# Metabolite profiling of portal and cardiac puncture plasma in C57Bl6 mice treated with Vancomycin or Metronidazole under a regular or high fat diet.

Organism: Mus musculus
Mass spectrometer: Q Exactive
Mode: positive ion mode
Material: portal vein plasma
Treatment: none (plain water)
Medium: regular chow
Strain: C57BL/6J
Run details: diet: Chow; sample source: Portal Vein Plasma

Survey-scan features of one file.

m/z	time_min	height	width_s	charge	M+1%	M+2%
410.324	1.93	2.7e6	2	1	27	-
480.275	1.93	1.7e6	3	1	30	-
76.272	1.93	1.6e6	2	-	-	-
405.261	1.93	1.2e6	2	1	33	-
181.025	1.93	1.0e6	5	-	-	-
263.147	1.93	9.1e5	3	-	-	-
193.158	1.93	6.9e5	3	-	-	-
335.234	1.93	6.6e5	3	-	-	-
242.210	1.93	6.1e5	3	-	-	-
173.116	1.93	5.5e5	7	-	-	-
200.164	1.93	5.3e5	2	-	-	-
175.147	1.93	4.6e5	2	-	-	-
76.384	1.93	4.5e5	2	-	-	-
377.168	1.93	4.5e5	3	-	-	-
559.170	1.93	3.3e5	2	-	-	-
531.307	1.93	3.0e5	2	-	-	-
216.195	1.93	2.8e5	4	-	-	-
254.210	1.93	2.6e5	2	-	-	-
342.064	1.93	2.5e5	3	-	-	-
683.284	1.93	2.4e5	2	-	-	-
300.287	1.93	2.2e5	2	-	-	-
190.143	1.93	2.0e5	2	-	-	-
326.303	1.93	1.9e5	2	-	-	-
240.194	1.93	1.8e5	2	-	-	-
328.319	1.93	1.7e5	2	-	-	-
339.265	1.93	1.7e5	2	-	-	-
111.080	1.93	1.6e5	6	-	-	-
179.142	1.93	1.6e5	2	-	-	-
163.132	1.94	1.4e6	23	1	10	-
172.169	1.94	5.6e5	2	-	-	-
167.106	1.94	5.2e5	7	-	-	-
431.274	1.94	4.6e5	3	1	34	-
429.258	1.94	4.4e5	2	-	-	-
232.042	1.94	4.2e5	2	-	-	-
154.085	1.94	4.2e5	3	-	-	-
302.230	1.94	3.9e5	2	-	-	-
375.287	1.94	3.9e5	2	-	-	-
347.219	1.94	3.2e5	2	-	-	-
197.152	1.94	2.7e5	3	-	-	-
150.091	1.94	2.6e5	2	-	-	-
242.173	1.94	2.5e5	3	-	-	-
734.571	1.94	1.9e5	2	-	-	-
468.387	1.94	1.7e5	2	-	-	-
229.133	1.94	1.6e5	2	-	-	-
361.137	1.94	1.4e6	3	1	20	-
198.052	1.94	8.3e5	4	-	-	-
287.194	1.94	3.3e5	3	-	-	-
258.058	1.94	2.8e5	3	-	-	-
198.148	1.94	2.7e5	3	-	-	-
230.173	1.94	2.6e5	2	-	-	-
274.199	1.94	2.6e5	5	-	-	-
216.158	1.94	2.3e5	3	-	-	-
115.075	1.94	1.9e5	3	-	-	-
246.058	1.95	1.2e6	2	-	-	-
71.085	1.95	6.1e5	3	-	-	-
682.281	1.95	3.9e5	3	-	-	-
288.215	1.95	3.8e5	3	-	-	-
84.080	1.95	2.1e5	2	-	-	-
319.126	1.95	1.9e5	3	-	-	-
684.118	1.95	4.2e5	3	1	65	-
111.020	1.95	2.9e5	3	-	-	-
146.059	1.95	1.7e5	3	-	-	-
647.153	1.96	4.2e5	5	1	61	-
279.230	1.96	3.4e5	3	-	-	-
131.533	1.96	3.1e5	5	-	-	-
105.090	1.96	2.3e5	4	-	-	-
452.334	1.96	1.7e5	3	-	-	-
132.101	1.96	1.7e5	6	-	-	-
682.121	1.96	1.1e6	3	-	-	-
683.127	1.96	8.1e5	4	-	-	-
304.297	1.96	5.3e5	5	1	21	-
283.173	1.96	3.7e5	10	-	-	-
728.163	1.96	3.2e5	3	1	53	-
261.131	1.96	2.1e5	5	-	-	-
646.144	1.96	2.0e5	3	-	-	-
235.091	1.96	1.7e5	3	-	-	-
207.158	1.97	2.1e6	5	1	12	-
83.060	1.97	9.7e5	4	-	-	-
224.184	1.97	3.4e5	4	-	-	-
269.184	1.97	3.4e5	5	-	-	-
454.350	1.97	2.0e5	3	-	-	-
158.026	1.97	1.4e6	5	1	6	-
141.000	1.97	4.7e5	6	-	-	-
131.106	1.97	3.1e5	4	-	-	-
130.049	1.97	2.2e5	6	-	-	-
262.178	1.97	3.5e5	5	-	-	-
344.225	1.97	2.8e5	11	-	-	-
73.064	1.97	2.1e5	4	-	-	-
79.021	1.98	4.9e5	26	-	-	-
219.021	1.98	3.4e5	4	-	-	-
332.329	1.98	3.2e5	5	1	24	-
190.085	1.98	2.8e5	4	-	-	-
240.151	1.98	1.7e5	12	-	-	-
131.117	1.98	1.7e5	4	-	-	-
369.349	1.98	1.3e6	13	1	31	-
87.080	1.98	2.7e5	4	-	-	-
174.050	1.98	2.5e5	9	-	-	-
232.068	1.98	1.9e5	5	-	-	-
244.062	1.99	8.8e5	5	-	-	-
286.210	1.99	4.7e5	5	-	-	-
